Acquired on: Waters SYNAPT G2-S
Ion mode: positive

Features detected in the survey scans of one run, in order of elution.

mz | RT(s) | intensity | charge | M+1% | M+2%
240.231 | 766 | 2.1e2 | - | - | -
150.103 | 769 | 9.0e2 | - | - | -
465.171 | 769 | 3.8e2 | - | - | -
141.103 | 769 | 3.2e2 | - | - | -
776.793 | 769 | 2.7e2 | - | - | -
166.951 | 769 | 2.5e2 | - | - | -
335.092 | 769 | 2.0e2 | - | - | -
279.093 | 773 | 2.2e3 | 1 | 23 | -
179.064 | 773 | 1.3e3 | - | - | -
318.123 | 773 | 5.2e2 | - | - | -
144.081 | 773 | 4.8e2 | - | - | -
194.130 | 773 | 4.6e2 | - | - | -
229.106 | 773 | 4.6e2 | - | - | -
376.260 | 773 | 4.0e2 | - | - | -
804.659 | 773 | 2.8e2 | - | - | -
104.071 | 773 | 2.5e2 | - | - | -
122.097 | 778 | 1.2e3 | - | - | -
201.074 | 778 | 7.3e2 | - | - | -
402.358 | 778 | 7.3e2 | - | - | -
139.123 | 778 | 6.2e2 | - | - | -
381.113 | 778 | 6.1e2 | - | - | -
831.678 | 778 | 5.9e2 | - | - | -
258.279 | 778 | 5.8e2 | - | - | -
192.113 | 778 | 5.4e2 | - | - | -
150.128 | 778 | 4.6e2 | - | - | -
190.134 | 778 | 4.1e2 | - | - | -
338.285 | 778 | 3.9e2 | - | - | -
465.177 | 778 | 3.6e2 | - | - | -
377.214 | 778 | 3.3e2 | - | - | -
155.118 | 778 | 3.2e2 | - | - | -
181.115 | 778 | 2.8e2 | - | - | -
111.092 | 781 | 9.9e2 | - | - | -
331.210 | 781 | 6.8e2 | - | - | -
192.123 | 781 | 3.5e2 | - | - | -
178.097 | 781 | 3.5e2 | - | - | -
109.076 | 786 | 1.1e3 | - | - | -
207.124 | 786 | 6.3e2 | - | - | -
201.110 | 786 | 4.5e2 | - | - | -
204.124 | 786 | 4.2e2 | - | - | -
509.197 | 786 | 3.7e2 | - | - | -
172.097 | 786 | 2.7e2 | - | - | -
247.167 | 789 | 2.5e3 | - | - | -
107.060 | 789 | 7.2e2 | - | - | -
303.105 | 789 | 5.8e2 | - | - | -
259.915 | 789 | 5.2e2 | - | - | -
162.112 | 789 | 4.3e2 | - | - | -
249.048 | 789 | 3.6e2 | - | - | -
317.121 | 794 | 2.8e3 | - | - | -
213.111 | 794 | 2.0e3 | 1 | 19 | -
146.981 | 794 | 1.7e3 | - | - | -
290.075 | 794 | 1.2e3 | - | - | -
110.072 | 794 | 1.2e3 | - | - | -
166.098 | 794 | 1.0e3 | - | - | -
139.915 | 794 | 9.3e2 | - | - | -
164.128 | 794 | 8.8e2 | - | - | -
178.123 | 794 | 7.9e2 | - | - | -
803.654 | 794 | 7.1e2 | - | - | -
301.163 | 794 | 7.0e2 | - | - | -
177.114 | 794 | 6.9e2 | - | - | -
154.098 | 794 | 6.0e2 | - | - | -
768.756 | 794 | 5.8e2 | - | - | -
479.847 | 794 | 5.5e2 | - | - | -
787.590 | 794 | 5.4e2 | - | - | -
699.785 | 794 | 5.2e2 | - | - | -
255.121 | 794 | 4.9e2 | - | - | -
165.102 | 794 | 4.8e2 | - | - | -
123.941 | 794 | 4.7e2 | - | - | -
631.113 | 794 | 4.7e2 | - | - | -
549.194 | 794 | 3.3e2 | - | - | -
705.508 | 794 | 3.3e2 | - | - | -
398.238 | 794 | 3.1e2 | - | - | -
387.135 | 797 | 3.1e3 | - | - | -
410.848 | 797 | 2.6e3 | - | - | -
128.144 | 797 | 2.6e3 | - | - | -
614.808 | 797 | 2.3e3 | - | - | -
248.870 | 797 | 2.2e3 | - | - | -
148.087 | 797 | 2.1e3 | - | - | -
546.822 | 797 | 2.0e3 | - | - | -
190.912 | 797 | 1.8e3 | - | - | -
403.110 | 797 | 1.6e3 | - | - | -
342.860 | 797 | 1.3e3 | - | - | -
112.896 | 797 | 1.3e3 | - | - | -
808.743 | 797 | 1.3e3 | - | - | -
656.795 | 797 | 1.2e3 | - | - | -
630.783 | 797 | 1.1e3 | - | - | -
189.113 | 797 | 1.1e3 | - | - | -
494.809 | 797 | 1.0e3 | - | - | -
439.149 | 797 | 1.0e3 | - | - | -
264.844 | 797 | 9.9e2 | - | - | -
520.817 | 797 | 9.1e2 | - | - | -
276.872 | 797 | 9.1e2 | - | - | -
845.698 | 797 | 8.7e2 | 1 | 39 | -
831.688 | 797 | 8.5e2 | - | - | -
672.766 | 797 | 8.2e2 | - | - | -
714.746 | 797 | 7.9e2 | - | - | -
266.842 | 797 | 7.7e2 | - | - | -
250.869 | 797 | 7.5e2 | - | - | -
206.886 | 797 | 7.2e2 | - | - | -
562.796 | 797 | 7.1e2 | - | - | -
108.081 | 797 | 6.5e2 | - | - | -
658.789 | 797 | 6.4e2 | - | - | -
835.756 | 797 | 6.3e2 | - | - | -
426.821 | 797 | 6.2e2 | - | - | -
604.782 | 797 | 5.7e2 | - | - | -
688.743 | 797 | 5.5e2 | - | - | -
181.109 | 797 | 5.3e2 | - | - | -
536.791 | 797 | 5.1e2 | - | - | -
600.832 | 797 | 5.0e2 | - | - | -
400.818 | 797 | 5.0e2 | - | - | -
190.109 | 797 | 4.6e2 | - | - | -
480.831 | 797 | 4.5e2 | - | - | -
381.108 | 797 | 4.4e2 | - | - | -
414.213 | 797 | 4.3e2 | - | - | -
231.124 | 801 | 2.0e3 | - | - | -
271.166 | 801 | 1.8e3 | - | - | -
708.806 | 801 | 1.5e3 | - | - | -
216.922 | 801 | 1.0e3 | - | - | -
134.071 | 801 | 7.9e2 | - | - | -
454.830 | 801 | 5.2e2 | - | - | -
120.081 | 806 | 4.8e2 | - | - | -
118.066 | 806 | 3.4e2 | - | - | -
174.091 | 806 | 2.3e2 | - | - | -
156.890 | 809 | 1.9e3 | - | - | -
241.884 | 809 | 1.9e3 | - | - | -
258.863 | 809 | 1.2e3 | - | - | -
133.064 | 809 | 1.1e3 | - | - | -
131.930 | 814 | 1.6e3 | - | - | -
116.975 | 814 | 1.1e3 | - | - | -
115.979 | 814 | 6.7e2 | - | - | -
127.980 | 814 | 5.9e2 | - | - | -
109.960 | 814 | 4.8e2 | - | - | -
107.960 | 814 | 3.3e2 | - | - | -
357.842 | 818 | 8.9e2 | - | - | -
139.964 | 818 | 5.1e2 | - | - | -
197.920 | 818 | 2.4e2 | - | - | -
201.887 | 822 | 1.5e3 | - | - | -
279.864 | 822 | 1.3e3 | 1 | 31 | -
111.968 | 822 | 1.2e3 | - | - | -
135.992 | 822 | 1.2e3 | - | - | -
392.815 | 822 | 9.8e2 | - | - | -
185.892 | 822 | 6.2e2 | - | - | -
188.937 | 822 | 5.6e2 | - | - | -
293.857 | 822 | 3.7e2 | - | - | -
240.391 | 822 | 3.1e2 | - | - | -
185.927 | 822 | 2.8e2 | - | - | -
146.952 | 822 | 2.6e2 | - | - | -
114.971 | 826 | 2.8e3 | - | - | -
172.977 | 826 | 2.4e3 | - | - | -
131.951 | 826 | 1.7e3 | - | - | -
247.893 | 826 | 1.5e3 | - | - | -
275.888 | 826 | 1.4e3 | - | - | -
276.884 | 826 | 1.2e3 | - | - | -
145.930 | 826 | 1.1e3 | - | - | -
219.898 | 826 | 9.0e2 | - | - | -
201.956 | 826 | 8.3e2 | - | - | -
150.915 | 826 | 6.9e2 | - | - | -
217.860 | 826 | 6.9e2 | - | - | -
191.933 | 826 | 6.6e2 | - | - | -
196.410 | 826 | 6.3e2 | - | - | -
160.964 | 826 | 5.8e2 | - | - | -
149.957 | 826 | 5.8e2 | - | - | -
100.932 | 826 | 5.5e2 | - | - | -
177.902 | 826 | 5.1e2 | - | - | -
110.961 | 826 | 3.5e2 | - | - | -
201.864 | 826 | 3.0e2 | - | - | -
311.836 | 826 | 2.8e2 | - | - | -
127.458 | 826 | 2.3e2 | - | - | -
262.857 | 829 | 3.0e3 | - | - | -
159.957 | 829 | 2.9e3 | 1 | 8 | -
196.913 | 829 | 1.4e3 | - | - | -
101.940 | 829 | 1.3e3 | - | - | -
246.862 | 829 | 1.2e3 | - | - | -
193.917 | 829 | 1.1e3 | - | - | -
114.964 | 829 | 1.1e3 | - | - | -
234.863 | 829 | 1.1e3 | - | - | -
124.956 | 829 | 1.1e3 | - | - | -
172.862 | 829 | 7.7e2 | - | - | -
186.957 | 829 | 7.0e2 | - | - | -
453.784 | 829 | 6.5e2 | - | - | -
133.912 | 829 | 6.4e2 | - | - | -
322.889 | 829 | 6.4e2 | - | - | -
237.942 | 829 | 4.7e2 | - | - | -
367.827 | 829 | 4.7e2 | - | - | -
234.944 | 829 | 4.2e2 | - | - | -
224.908 | 829 | 4.0e2 | - | - | -
131.962 | 829 | 3.9e2 | - | - | -
290.859 | 829 | 3.9e2 | - | - | -
149.927 | 829 | 3.9e2 | - | - | -
216.932 | 829 | 3.3e2 | - | - | -
207.111 | 829 | 2.7e2 | - | - | -
128.951 | 829 | 2.6e2 | - | - | -
174.878 | 829 | 2.5e2 | - | - | -
187.406 | 829 | 2.4e2 | - | - | -
408.787 | 829 | 2.2e2 | - | - | -
396.798 | 829 | 2.1e2 | - | - | -
367.892 | 829 | 2.1e2 | - | - | -
114.935 | 829 | 2.0e2 | - | - | -
394.851 | 829 | 1.7e2 | - | - | -
216.873 | 829 | 1.6e2 | - | - | -
208.944 | 834 | 3.2e3 | - | - | -
167.917 | 834 | 2.9e3 | 1 | 13 | -
191.941 | 834 | 2.3e3 | - | - | -
411.756 | 834 | 1.1e3 | - | - | -
303.883 | 834 | 1.0e3 | - | - | -
218.868 | 834 | 8.3e2 | - | - | -
149.907 | 834 | 7.5e2 | - | - | -
197.913 | 834 | 5.5e2 | - | - | -
375.851 | 834 | 4.3e2 | - | - | -
183.957 | 834 | 3.8e2 | - | - | -
210.941 | 834 | 3.5e2 | - | - | -
115.940 | 834 | 3.2e2 | - | - | -
409.759 | 834 | 3.1e2 | - | - | -
363.789 | 834 | 2.7e2 | - | - | -
122.970 | 834 | 2.7e2 | - | - | -
289.915 | 834 | 2.2e2 | - | - | -
182.934 | 834 | 1.9e2 | - | - | -
130.967 | 837 | 3.0e3 | - | - | -
173.982 | 837 | 5.3e2 | - | - | -
385.836 | 837 | 5.0e2 | - | - | -
210.930 | 837 | 3.7e2 | - | - | -
252.898 | 837 | 3.2e2 | - | - | -
260.863 | 837 | 3.1e2 | - | - | -
171.420 | 837 | 2.9e2 | - | - | -
156.994 | 837 | 2.8e2 | - | - | -
369.830 | 837 | 1.8e2 | - | - | -
335.864 | 842 | 3.7e2 | - | - | -
216.935 | 842 | 2.7e2 | - | - | -
402.807 | 842 | 2.2e2 | - | - | -
261.905 | 842 | 2.1e2 | - | - | -
471.789 | 842 | 1.8e2 | - | - | -
365.832 | 842 | 1.7e2 | - | - | -
225.902 | 842 | 1.6e2 | - | - | -
197.909 | 845 | 6.1e2 | - | - | -
287.921 | 845 | 4.6e2 | - | - | -
152.923 | 845 | 4.4e2 | - | - | -
396.785 | 845 | 3.8e2 | - | - | -
128.971 | 845 | 2.5e2 | - | - | -
264.932 | 845 | 2.5e2 | - | - | -
408.856 | 845 | 1.9e2 | - | - | -
269.911 | 850 | 1.1e3 | - | - | -
166.933 | 850 | 4.3e2 | - | - | -
169.933 | 850 | 3.6e2 | - | - | -
142.931 | 850 | 2.9e2 | - | - | -
226.966 | 850 | 2.3e2 | - | - | -
308.856 | 850 | 1.9e2 | - | - | -
211.926 | 853 | 3.8e2 | - | - | -
270.891 | 853 | 3.6e2 | - | - | -
251.909 | 853 | 2.9e2 | - | - | -
180.917 | 853 | 2.6e2 | - | - | -
177.900 | 853 | 2.5e2 | - | - | -
274.885 | 853 | 1.7e2 | - | - | -
228.888 | 857 | 3.3e2 | - | - | -
238.941 | 857 | 2.6e2 | - | - | -
138.967 | 857 | 2.2e2 | - | - | -
326.865 | 857 | 1.7e2 | - | - | -
210.947 | 857 | 1.5e2 | - | - | -
183.931 | 857 | 1.3e2 | - | - | -
145.977 | 857 | 1.1e2 | - | - | -
386.836 | 861 | 2.9e2 | - | - | -
256.879 | 861 | 1.7e2 | - | - | -
260.884 | 861 | 1.7e2 | - | - | -
369.835 | 861 | 1.7e2 | - | - | -
201.957 | 865 | 3.5e2 | - | - | -
407.819 | 865 | 2.2e2 | - | - | -
470.800 | 865 | 2.0e2 | - | - | -
202.963 | 865 | 1.5e2 | - | - | -
217.894 | 869 | 2.8e2 | - | - | -
232.987 | 873 | 3.4e2 | - | - | -
221.162 | 873 | 1.4e2 | - | - | -
307.864 | 878 | 6.7e2 | - | - | -
183.062 | 878 | 2.2e2 | - | - | -
289.911 | 878 | 2.2e2 | - | - | -
143.966 | 881 | 1.4e2 | - | - | -
